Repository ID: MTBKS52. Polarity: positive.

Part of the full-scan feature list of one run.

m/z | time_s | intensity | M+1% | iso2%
156.970 | 385 | 1.7e1 | - | -
100.509 | 385 | 1.7e1 | - | -
755.046 | 385 | 4.1e0 | - | -
130.006 | 386 | 6.1e0 | - | -
154.991 | 386 | 2.3e1 | - | -
117.932 | 387 | 6.1e0 | - | -
419.093 | 388 | 2.4e1 | - | -
102.090 | 388 | 9.1e0 | - | -
111.985 | 390 | 2.5e1 | - | -
140.997 | 390 | 7.1e0 | - | -
166.088 | 390 | 5.7e0 | - | -
143.959 | 391 | 1.4e1 | - | -
940.428 | 391 | 2.0e0 | - | -
159.966 | 391 | 1.9e1 | - | -
101.508 | 391 | 4.1e0 | - | -
115.971 | 392 | 1.5e1 | - | -
112.968 | 392 | 1.3e1 | - | -
131.971 | 392 | 4.1e0 | - | -
111.522 | 392 | 1.3e1 | - | -
112.521 | 392 | 6.1e0 | - | -
127.965 | 392 | 3.0e0 | - | -
139.990 | 393 | 2.0e1 | - | -
130.012 | 393 | 6.1e0 | - | -
102.013 | 393 | 7.1e0 | - | -
892.341 | 393 | 2.0e0 | - | -
183.981 | 394 | 4.1e0 | - | -
1461.975 | 394 | 3.0e0 | - | -
102.089 | 394 | 9.3e0 | - | -
117.931 | 395 | 5.1e0 | - | -
1048.290 | 395 | 6.1e0 | - | -
143.962 | 396 | 1.4e1 | - | -
275.883 | 396 | 6.1e0 | - | -
241.883 | 397 | 2.0e1 | - | -
143.956 | 397 | 1.4e1 | - | -
143.042 | 397 | 6.1e0 | - | -
769.341 | 397 | 3.0e0 | - | -
171.149 | 397 | 3.0e0 | - | -
149.958 | 398 | 1.1e1 | - | -
112.515 | 398 | 1.0e1 | - | -
169.981 | 398 | 2.3e1 | - | -
297.219 | 398 | 4.1e0 | - | -
147.969 | 399 | 5.1e0 | - | -
158.004 | 399 | 1.7e1 | - | -
729.377 | 399 | 6.1e0 | - | -
100.511 | 400 | 2.0e1 | - | -
114.973 | 400 | 1.2e1 | - | -
137.993 | 400 | 6.1e0 | - | -
102.014 | 400 | 5.1e0 | - | -
567.322 | 401 | 5.1e0 | - | -
108.968 | 401 | 5.1e0 | - | -
155.975 | 401 | 4.1e0 | - | -
213.907 | 401 | 3.0e0 | - | -
139.988 | 402 | 1.8e1 | - | -
129.954 | 402 | 5.1e0 | - | -
115.968 | 402 | 2.6e1 | - | -
140.990 | 402 | 4.1e0 | - | -
154.991 | 403 | 2.7e1 | - | -
165.986 | 403 | 7.5e0 | - | -
182.983 | 403 | 3.2e1 | - | -
116.973 | 403 | 5.1e0 | - | -
265.869 | 403 | 2.0e0 | - | -
557.158 | 404 | 5.2e0 | - | -
130.009 | 404 | 7.1e0 | - | -
100.014 | 404 | 5.1e0 | - | -
113.016 | 405 | 9.1e0 | - | -
143.962 | 405 | 1.4e1 | - | -
112.965 | 407 | 1.5e1 | - | -
158.005 | 407 | 1.5e1 | - | -
241.888 | 408 | 1.8e1 | - | -
303.902 | 408 | 1.0e1 | - | -
155.974 | 409 | 4.1e0 | - | -
179.066 | 409 | 4.1e0 | - | -
185.983 | 411 | 3.0e0 | - | -
877.280 | 411 | 4.1e0 | - | -
182.978 | 412 | 2.3e1 | - | -
171.996 | 412 | 1.7e1 | - | -
142.972 | 412 | 1.6e1 | - | -
201.008 | 412 | 1.2e1 | - | -
102.011 | 412 | 6.9e0 | - | -
129.949 | 412 | 3.0e0 | - | -
112.954 | 412 | 9.3e0 | - | -
169.981 | 413 | 2.2e1 | - | -
165.986 | 413 | 6.1e0 | - | -
156.965 | 414 | 1.3e1 | - | -
114.971 | 414 | 1.3e1 | - | -
130.014 | 414 | 7.3e0 | - | -
159.967 | 415 | 2.1e1 | - | -
110.019 | 416 | 2.7e1 | - | -
171.150 | 416 | 6.1e0 | - | -
100.017 | 416 | 8.1e0 | - | -
131.933 | 416 | 3.0e0 | - | -
102.127 | 417 | 3.0e0 | - | -
327.111 | 417 | 2.0e0 | - | -
115.965 | 417 | 1.8e1 | - | -
184.985 | 417 | 1.3e1 | - | -
185.991 | 417 | 4.1e0 | - | -
109.017 | 418 | 3.0e0 | - | -
833.944 | 418 | 2.0e0 | - | -
101.506 | 418 | 2.0e0 | - | -
112.965 | 419 | 1.8e1 | - | -
139.993 | 419 | 1.5e1 | - | -
497.146 | 419 | 1.1e1 | - | -
154.993 | 419 | 2.5e1 | - | -
111.521 | 419 | 1.2e1 | - | -
124.961 | 419 | 4.1e0 | - | -
126.965 | 420 | 7.1e0 | - | -
112.517 | 421 | 1.2e1 | - | -
169.980 | 421 | 2.5e1 | - | -
282.919 | 421 | 5.1e0 | - | -
201.011 | 422 | 6.1e0 | - | -
110.520 | 422 | 3.0e0 | - | -
539.206 | 422 | 3.0e0 | - | -
155.987 | 422 | 7.1e0 | - | -
143.037 | 422 | 4.1e0 | - | -
100.510 | 423 | 2.2e1 | - | -
139.026 | 423 | 3.0e0 | - | -
112.522 | 424 | 8.1e0 | - | -
208.940 | 424 | 5.1e0 | - | -
114.975 | 425 | 1.0e1 | - | -
356.084 | 425 | 3.0e0 | - | -
529.170 | 426 | 9.1e0 | - | -
149.956 | 426 | 7.7e0 | - | -
159.972 | 427 | 1.7e1 | - | -
711.375 | 427 | 1.8e1 | - | -
711.395 | 428 | 1.7e1 | - | -
171.991 | 428 | 1.5e1 | - | -
133.102 | 428 | 1.0e1 | - | -
167.142 | 428 | 6.1e0 | - | -
131.975 | 428 | 5.1e0 | - | -
266.067 | 428 | 3.0e1 | - | -
110.022 | 428 | 2.5e1 | - | -
112.518 | 429 | 6.1e0 | - | -
307.088 | 429 | 3.0e1 | - | -
139.030 | 430 | 3.0e0 | - | -
111.984 | 431 | 2.8e1 | - | -
112.956 | 431 | 1.1e1 | - | -
117.945 | 431 | 9.1e0 | - | -
235.169 | 431 | 6.1e0 | - | -
116.982 | 431 | 3.0e0 | - | -
154.996 | 432 | 2.4e1 | - | -
102.508 | 432 | 5.8e0 | - | -
145.928 | 434 | 1.4e1 | - | -
201.009 | 434 | 1.2e1 | - | -
130.012 | 434 | 8.1e0 | - | -
176.977 | 434 | 7.1e0 | - | -
139.991 | 435 | 2.0e1 | - | -
117.965 | 435 | 1.0e1 | - | -
171.997 | 435 | 2.1e1 | - | -
153.983 | 435 | 6.5e0 | - | -
112.517 | 436 | 8.3e0 | - | -
144.980 | 436 | 5.1e0 | - | -
111.987 | 437 | 2.6e1 | - | -
102.093 | 437 | 9.1e0 | - | -
124.955 | 437 | 3.0e0 | - | -
303.882 | 437 | 1.4e1 | - | -
149.951 | 437 | 7.1e0 | - | -
156.966 | 438 | 1.1e1 | - | -
130.009 | 438 | 9.1e0 | - | -
142.965 | 438 | 8.2e0 | - | -
143.043 | 438 | 3.0e0 | - | -
156.973 | 439 | 2.0e1 | - | -
158.003 | 439 | 1.1e1 | - | -
153.021 | 439 | 6.5e0 | - | -
100.508 | 439 | 1.5e1 | - | -
143.962 | 439 | 1.4e1 | - | -
113.018 | 439 | 9.1e0 | - | -
223.985 | 439 | 8.1e0 | - | -
111.522 | 440 | 1.5e1 | - | -
182.981 | 440 | 2.3e1 | - | -
140.995 | 440 | 1.2e1 | - | -
183.988 | 441 | 3.0e0 | - | -
273.160 | 441 | 2.0e0 | - | -
129.953 | 441 | 5.1e0 | - | -
112.964 | 442 | 1.4e1 | - | -
139.023 | 442 | 3.0e0 | - | -
180.000 | 442 | 3.0e0 | - | -
102.013 | 443 | 9.1e0 | - | -
109.027 | 443 | 4.1e0 | - | -
143.965 | 443 | 1.3e1 | - | -
176.978 | 444 | 7.1e0 | - | -
101.072 | 444 | 5.1e0 | - | -
102.129 | 444 | 2.0e0 | - | -
102.089 | 444 | 9.1e0 | - | -
204.966 | 445 | 6.7e0 | - | -
169.982 | 445 | 2.5e1 | - | -
112.965 | 446 | 1.4e1 | - | -
145.930 | 446 | 1.0e1 | - | -
114.979 | 446 | 9.6e0 | - | -
158.003 | 446 | 1.2e1 | - | -
201.010 | 446 | 1.2e1 | - | -
163.986 | 447 | 2.0e0 | - | -
127.966 | 448 | 7.1e0 | - | -
231.044 | 448 | 3.0e0 | - | -
111.518 | 449 | 1.7e1 | - | -
283.067 | 449 | 1.6e1 | - | -
303.894 | 449 | 1.4e1 | - | -
167.984 | 449 | 6.1e0 | - | -
236.161 | 449 | 2.0e0 | - | -
323.089 | 450 | 2.6e1 | - | -
139.992 | 450 | 2.1e1 | - | -
